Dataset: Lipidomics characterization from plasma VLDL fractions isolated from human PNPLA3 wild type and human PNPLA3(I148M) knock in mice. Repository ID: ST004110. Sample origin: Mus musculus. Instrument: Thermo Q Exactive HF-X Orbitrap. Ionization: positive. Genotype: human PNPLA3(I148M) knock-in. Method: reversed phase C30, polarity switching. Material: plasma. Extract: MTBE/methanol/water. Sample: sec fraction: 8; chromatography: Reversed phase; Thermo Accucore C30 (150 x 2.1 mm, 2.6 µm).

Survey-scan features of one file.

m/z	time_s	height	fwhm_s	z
283.0803	1458	3.3e5	251	-
259.1401	1458	3.1e5	474	-
1022.1029	1458	1.8e5	4	-
294.1481	1458	1.5e5	8	-
218.1082	1459	1.6e5	37	-
211.0966	1459	1.4e5	15	-
441.2979	1459	1.1e5	8	-
859.7620	1460	1.3e5	8	-
600.4689	1460	1.3e5	18	-
440.3139	1461	1.8e5	60	-
432.2807	1461	1.8e5	73	-
310.1123	1461	1.6e5	22	-
638.6276	1461	1.5e5	17	-
214.2166	1461	1.4e5	14	-
679.6352	1462	2.6e5	39	-
304.1212	1462	2.1e5	66	-
214.1802	1462	1.9e5	76	-
571.4614	1462	1.7e5	14	-
830.7107	1462	1.7e5	11	-
969.8895	1462	1.6e5	6	-
740.7017	1462	1.6e5	10	-
706.5940	1462	1.5e5	13	-
339.2504	1462	1.5e5	10	-
211.1692	1462	1.4e5	9	-
224.1587	1462	1.4e5	13	-
387.2504	1462	1.2e5	10	-
240.1898	1462	1.1e5	6	-
341.1934	1462	1.6e5	8	-
365.1549	1462	1.4e5	17	-
270.1560	1462	1.2e5	7	-
213.1711	1463	1.9e5	42	-
212.1758	1463	1.6e5	30	-
430.3643	1463	1.5e5	19	-
232.1655	1463	1.3e5	14	-
242.1248	1463	1.3e5	13	-
215.1390	1463	1.2e5	19	-
311.2080	1463	1.2e5	9	-
453.3981	1464	1.8e5	55	-
332.1489	1464	1.7e5	33	-
272.1857	1464	1.3e5	10	-
1042.0275	1465	2.5e5	182	-
293.1970	1465	1.3e5	8	-
341.2298	1466	1.8e5	80	-
224.8422	1466	1.8e5	15	-
419.3153	1466	1.6e5	31	-
325.2600	1466	1.4e5	6	-
309.1675	1466	1.3e5	13	-
329.2448	1466	1.1e5	10	-
327.2021	1467	1.5e5	10	-
245.1361	1467	1.3e5	9	-
312.2022	1467	1.2e5	8	-
311.1827	1468	1.9e5	136	-
263.0816	1468	1.8e5	46	-
815.7179	1468	1.4e5	5	-
321.1665	1468	1.3e5	10	-
266.1728	1469	3.1e5	147	-
313.1983	1469	1.9e5	88	-
378.3211	1469	1.8e5	33	-
369.2611	1469	1.5e5	8	-
1070.0585	1469	3.0e5	149	-
540.4479	1469	2.4e5	61	-
262.0503	1469	2.2e5	149	-
1043.0305	1469	2.1e5	80	-
669.6289	1469	2.0e5	30	-
275.1467	1469	1.9e5	24	-
291.1556	1469	1.7e5	7	-
281.1722	1469	1.5e5	39	-
252.1453	1469	1.3e5	5	-
1099.0932	1470	2.4e5	168	-
311.2557	1470	2.0e5	145	-
327.1777	1470	1.9e5	98	-
321.2643	1470	1.7e5	11	-
252.1813	1470	1.7e5	33	-
600.4688	1470	1.3e5	8	-
288.1301	1470	1.3e5	29	-
393.2975	1470	1.3e5	5	-
222.1713	1471	1.3e5	4	-
294.1481	1472	1.7e5	7	-
335.9782	1473	1.8e5	38	-
210.0985	1474	2.3e5	118	-
1021.0995	1474	2.1e5	181	-
365.1550	1474	1.6e5	10	-
430.3645	1474	1.5e5	6	-
279.1576	1474	1.5e5	15	-
563.5340	1474	1.4e5	10	-
409.3718	1474	1.2e5	7	-
235.1917	1475	1.8e5	18	-
329.1569	1475	1.7e5	51	-
309.1671	1475	1.3e5	7	-
323.2188	1475	1.3e5	13	-
294.1552	1476	2.4e5	66	-
301.1263	1476	2.1e5	148	-
549.5383	1476	1.9e5	55	-
547.2890	1476	1.8e5	23	-
469.3933	1476	1.7e5	6	-
240.1530	1476	1.7e5	4	-
204.1240	1476	1.6e5	23	-
288.2533	1476	1.4e5	15	-
357.1518	1476	1.4e5	11	-
446.3423	1476	1.3e5	5	-
